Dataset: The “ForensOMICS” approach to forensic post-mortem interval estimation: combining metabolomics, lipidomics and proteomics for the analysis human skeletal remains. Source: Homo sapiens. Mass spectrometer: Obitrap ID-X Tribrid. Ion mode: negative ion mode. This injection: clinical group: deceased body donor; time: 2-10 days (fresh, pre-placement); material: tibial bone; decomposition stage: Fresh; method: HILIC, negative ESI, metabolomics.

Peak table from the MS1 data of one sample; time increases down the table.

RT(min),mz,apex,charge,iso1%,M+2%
3.42,494.329,4.7e4,-,-,-
3.42,619.564,4.6e4,-,-,-
3.42,644.380,3.8e4,-,-,-
3.42,643.198,3.2e4,-,-,-
3.42,805.528,3.2e4,-,-,-
3.42,708.524,3.1e4,-,-,-
3.42,375.272,3.0e4,-,-,-
3.42,774.484,2.9e4,-,-,-
3.42,735.502,2.9e4,1,59,-
3.43,499.354,1.3e5,1,31,29
3.43,606.322,6.3e4,-,-,-
3.43,427.352,4.5e4,1,39,-
3.43,559.304,4.3e4,-,-,-
3.43,649.371,4.3e4,-,-,-
3.43,355.284,3.6e4,-,-,-
3.43,505.354,3.0e4,-,-,-
3.43,601.376,2.9e4,-,-,-
3.44,728.494,4.0e4,-,-,-
3.45,641.374,9.8e4,1,55,-
3.45,389.300,8.1e4,1,28,-
3.45,385.192,4.6e4,-,-,-
3.45,517.388,3.8e4,-,-,-
3.45,534.354,3.7e4,1,39,-
3.45,689.392,3.7e4,1,48,-
3.45,781.506,3.6e4,-,-,-
3.46,648.368,9.5e4,-,-,-
3.46,675.387,9.2e4,1,62,21
3.46,755.638,6.4e4,-,-,-
3.46,438.287,5.6e4,-,-,-
3.46,773.485,5.5e4,-,-,-
3.46,512.175,4.4e4,-,-,-
3.46,650.367,4.3e4,1,50,-
3.46,477.368,3.5e4,-,-,-
3.46,434.297,3.4e4,-,-,-
3.46,479.356,3.3e4,-,-,-
3.46,425.336,3.1e4,-,-,-
3.47,471.310,5.2e4,1,35,-
3.47,639.355,5.1e4,1,37,-
3.48,1127.011,4.8e4,-,-,-
3.48,370.159,3.2e4,-,-,-
3.50,827.495,4.9e4,1,63,-
3.51,772.374,7.2e4,1,63,-
3.51,387.095,3.8e4,1,41,-
3.52,723.144,3.0e4,-,-,-
3.53,746.165,7.4e4,1,61,45
3.53,719.146,7.3e4,1,60,78
3.54,470.358,5.6e4,1,30,-
3.54,567.344,3.3e4,1,50,-
3.55,524.370,1.3e5,-,-,-
3.55,453.368,1.1e5,1,26,-
3.55,440.887,3.8e4,-,-,-
3.57,468.342,3.9e4,-,-,-
3.57,443.339,3.7e4,-,-,-
3.58,763.461,1.2e5,1,59,26
3.58,444.222,1.1e5,1,34,11
3.58,421.198,3.3e4,-,-,-
3.58,441.323,3.0e4,-,-,-
3.59,495.220,1.5e5,1,28,-
3.59,466.243,8.6e4,1,41,-
3.59,471.258,4.0e4,1,25,-
3.60,541.372,3.6e4,-,-,-
3.62,656.823,5.0e4,-,-,-
3.63,596.487,3.4e4,-,-,-
3.65,437.361,3.6e4,-,-,-
3.67,431.311,4.6e4,-,-,-
3.69,451.352,6.7e4,-,-,-
3.69,523.362,2.9e4,-,-,-
3.70,1075.578,3.8e4,1,99,-
3.70,1029.588,3.0e4,1,64,-
3.72,403.304,4.0e4,-,-,-
3.72,393.276,2.9e4,-,-,-
3.77,402.979,3.1e4,-,-,-
3.79,608.427,3.1e4,-,-,-
3.80,559.471,4.8e4,-,-,-
3.82,693.492,3.8e4,-,-,-
3.82,517.388,3.0e4,-,-,-
3.83,451.341,5.4e4,1,36,-
3.84,459.325,8.4e4,1,39,-
3.85,448.848,3.0e4,-,-,-
3.87,423.325,4.7e4,1,33,-
3.88,491.248,3.3e4,-,-,-
3.92,442.240,1.2e5,1,26,96
3.93,473.253,3.8e4,-,-,-
3.93,446.234,3.2e4,-,-,-
3.94,535.383,3.5e4,1,42,-
3.96,383.351,2.9e4,-,-,-
4.04,1167.696,6.4e4,1,65,-
4.08,495.302,1.1e5,1,50,37
4.08,522.320,5.9e4,1,36,-
4.08,479.384,2.9e4,-,-,-
4.09,794.506,5.7e4,1,46,23
4.16,575.465,3.1e4,-,-,-
4.17,380.861,3.0e4,-,-,-
4.19,588.836,6.0e4,-,-,-
4.21,691.500,6.3e4,1,45,-
4.22,506.334,7.3e4,-,-,-
4.22,793.165,6.0e4,-,-,-
4.22,794.165,5.7e4,-,-,-
4.22,411.219,3.9e4,-,-,-
4.22,479.372,3.2e4,-,-,-
